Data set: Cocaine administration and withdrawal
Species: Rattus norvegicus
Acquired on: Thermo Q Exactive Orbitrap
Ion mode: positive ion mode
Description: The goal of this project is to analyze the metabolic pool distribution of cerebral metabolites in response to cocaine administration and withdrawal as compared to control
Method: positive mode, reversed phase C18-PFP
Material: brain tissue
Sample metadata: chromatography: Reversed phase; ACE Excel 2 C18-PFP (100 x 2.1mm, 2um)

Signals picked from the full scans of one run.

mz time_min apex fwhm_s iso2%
926.8 1.03 3.6e4 5 -
246.2 1.03 3.4e4 5 -
242.8 1.03 2.9e4 3 -
443.3 1.03 2.7e4 2 -
238.2 1.03 2.7e4 5 -
164.1 1.04 8.4e4 5 -
192.2 1.04 2.7e4 3 -
217.1 1.05 1.2e5 2 -
148.1 1.05 1.0e5 3 -
182.0 1.05 8.1e4 4 -
104.2 1.05 7.7e4 2 -
274.0 1.05 4.1e4 2 -
196.0 1.05 2.7e4 5 -
245.1 1.06 6.4e4 2 -
160.2 1.06 4.4e4 3 -
856.4 1.06 4.2e4 5 -
810.9 1.07 1.0e5 4 14
855.5 1.07 3.2e4 6 -
810.2 1.07 2.9e4 3 -
641.8 1.07 8.1e4 2 -
167.1 1.07 6.0e4 20 -
227.5 1.07 5.8e4 2 -
454.2 1.07 5.6e4 3 -
300.4 1.07 4.3e4 2 -
162.2 1.08 3.9e4 8 -
542.1 1.08 3.7e4 2 -
168.1 1.09 1.0e5 3 -
252.1 1.09 9.0e4 2 20
324.2 1.09 7.2e4 2 10
229.9 1.09 5.4e4 2 -
314.0 1.09 4.0e4 3 -
776.7 1.09 3.2e4 2 -
203.1 1.10 1.1e5 2 -
332.2 1.10 5.0e4 2 -
192.2 1.10 5.0e4 2 -
246.2 1.10 4.4e4 2 -
882.0 1.10 4.2e4 7 -
843.3 1.11 3.9e4 2 -
343.7 1.11 3.1e4 2 -
920.3 1.11 2.9e4 3 -
292.2 1.11 2.9e4 2 -
185.1 1.12 1.2e5 3 -
352.8 1.12 8.3e4 2 -
193.1 1.12 3.6e4 2 -
927.8 1.12 3.3e4 1 -
919.1 1.12 2.8e4 2 -
369.8 1.12 2.8e4 2 -
521.1 1.12 2.7e4 1 -
933.5 1.12 9.2e4 1 -
925.1 1.12 9.2e4 1 -
840.1 1.12 7.8e4 2 -
841.0 1.12 6.9e4 2 -
839.4 1.12 4.5e4 2 -
981.1 1.12 4.4e4 1 -
327.8 1.13 4.9e4 1 -
823.2 1.13 3.9e4 1 -
832.3 1.13 2.8e4 2 -
107.2 1.13 1.1e5 2 -
136.2 1.13 9.0e4 2 -
993.1 1.13 6.5e4 3 -
212.9 1.13 5.9e4 2 -
924.3 1.13 4.2e4 3 -
917.2 1.13 4.1e4 3 -
999.7 1.13 3.7e4 2 -
824.0 1.13 3.7e4 2 -
824.9 1.13 3.4e4 2 -
303.5 1.13 2.9e4 4 -
655.5 1.14 6.1e4 2 -
908.3 1.14 5.7e4 2 -
899.9 1.14 5.4e4 2 -
487.7 1.14 5.3e4 2 -
983.6 1.14 4.2e4 2 -
304.1 1.14 4.1e4 3 -
212.2 1.14 2.6e4 3 -
296.9 1.15 8.7e4 2 -
353.1 1.15 2.9e4 2 -
261.2 1.15 7.8e4 2 -
289.0 1.15 6.3e4 2 -
316.8 1.15 2.7e4 2 -
250.1 1.16 5.6e4 2 -
215.2 1.16 5.6e4 2 -
273.0 1.16 5.4e4 3 -
454.1 1.16 5.2e4 2 -
274.9 1.16 3.8e4 2 -
262.2 1.16 3.0e4 2 -
286.0 1.16 2.9e4 3 -
258.1 1.17 1.1e5 2 -
990.3 1.17 1.0e5 2 -
224.1 1.17 6.6e4 5 -
247.2 1.17 5.2e4 2 -
238.1 1.17 3.9e4 2 -
189.2 1.17 3.7e4 2 -
216.2 1.17 3.4e4 5 -
113.2 1.17 5.0e4 3 -
88.2 1.19 6.3e4 4 -
80.3 1.20 5.5e4 4 -
624.6 1.20 3.4e4 3 -
168.2 1.20 3.8e4 20 -
596.2 1.20 2.6e4 3 -
594.1 1.21 3.8e4 3 -
324.0 1.22 7.1e4 3 -
576.9 1.22 3.7e4 2 -
585.6 1.22 3.0e4 3 -
228.2 1.22 4.2e4 5 -
267.3 1.23 3.6e4 2 -
667.2 1.24 1.1e5 2 -
648.8 1.24 7.4e4 3 12
677.4 1.24 4.4e4 3 11
649.5 1.24 4.4e4 3 -
755.7 1.24 4.3e4 3 -
236.0 1.24 3.7e4 3 -
738.1 1.24 3.3e4 4 -
372.1 1.24 2.8e4 5 -
211.1 1.24 2.7e4 5 -
758.3 1.24 6.2e4 3 -
972.9 1.24 4.6e4 4 -
765.5 1.24 4.6e4 3 -
810.8 1.24 3.9e4 3 -
657.3 1.24 3.6e4 2 -
685.3 1.24 3.0e4 2 24
460.1 1.25 9.3e4 2 -
986.8 1.25 5.5e4 2 -
175.2 1.25 4.9e4 5 -
766.3 1.25 4.0e4 2 -
846.5 1.25 3.4e4 3 -
258.1 1.26 8.8e4 3 -
144.3 1.26 7.9e4 4 -
324.9 1.26 5.2e4 2 -
847.1 1.26 4.0e4 3 -
406.1 1.26 3.8e4 2 -
811.0 1.27 8.0e4 2 -
432.5 1.27 8.0e4 2 -
248.2 1.27 5.8e4 2 -
262.1 1.27 5.5e4 3 -
821.6 1.27 4.7e4 2 -
891.9 1.27 3.1e4 3 -
927.7 1.27 3.1e4 4 -
304.3 1.27 3.0e4 3 -
341.7 1.27 3.0e4 4 -
928.6 1.27 2.9e4 3 -
360.3 1.27 7.9e4 4 -
892.6 1.27 6.0e4 3 -
986.1 1.27 5.6e4 3 -
977.5 1.27 4.4e4 3 -
158.2 1.27 2.8e4 3 -
985.5 1.28 8.4e4 2 -
478.2 1.28 7.5e4 2 -
999.7 1.28 6.7e4 3 -
973.7 1.28 5.9e4 2 -
282.0 1.29 5.3e4 2 -
358.4 1.29 6.1e4 1 -
177.2 1.29 5.3e4 3 -
269.3 1.29 3.9e4 2 -
386.3 1.29 3.3e4 2 -
537.0 1.29 3.1e4 3 -
330.7 1.30 9.0e4 1 -
448.9 1.30 6.0e4 3 11
253.1 1.30 6.0e4 2 -
376.2 1.30 4.9e4 2 -
161.4 1.30 4.8e4 6 -
217.1 1.30 4.5e4 6 -
200.1 1.30 4.2e4 3 -
475.3 1.30 2.8e4 2 -
516.7 1.30 2.7e4 2 -
368.9 1.31 1.1e5 2 -
352.9 1.31 4.0e4 2 -
208.2 1.31 2.9e4 3 -
279.3 1.32 1.1e5 5 -
222.2 1.32 7.6e4 3 -
148.1 1.32 6.9e4 5 -
268.2 1.32 3.3e4 2 -
283.2 1.32 3.3e4 2 -
289.1 1.33 5.8e4 2 -
499.0 1.33 3.7e4 2 -
488.0 1.33 1.2e5 2 -
193.2 1.33 6.8e4 2 -
673.8 1.33 6.7e4 3 -
157.2 1.33 4.9e4 2 -
189.2 1.33 3.7e4 6 -
433.3 1.33 3.4e4 3 -
305.0 1.33 3.2e4 2 -
276.3 1.33 2.6e4 2 -
337.0 1.33 2.6e4 6 -
330.0 1.34 1.2e5 2 -
487.6 1.34 8.7e4 2 -
113.1 1.34 8.3e4 2 -
749.1 1.34 4.1e4 2 -
385.2 1.34 3.9e4 2 -
261.3 1.34 3.2e4 5 -
448.3 1.34 3.0e4 2 -
542.0 1.34 2.8e4 3 -
433.5 1.34 2.8e4 2 -
674.6 1.35 6.4e4 2 -
262.0 1.35 4.3e4 4 -
671.5 1.35 3.8e4 2 -
240.3 1.35 3.8e4 1 -
428.2 1.35 3.4e4 3 -
194.2 1.35 3.3e4 20 -
140.3 1.35 3.1e4 2 -
370.3 1.35 3.0e4 5 -
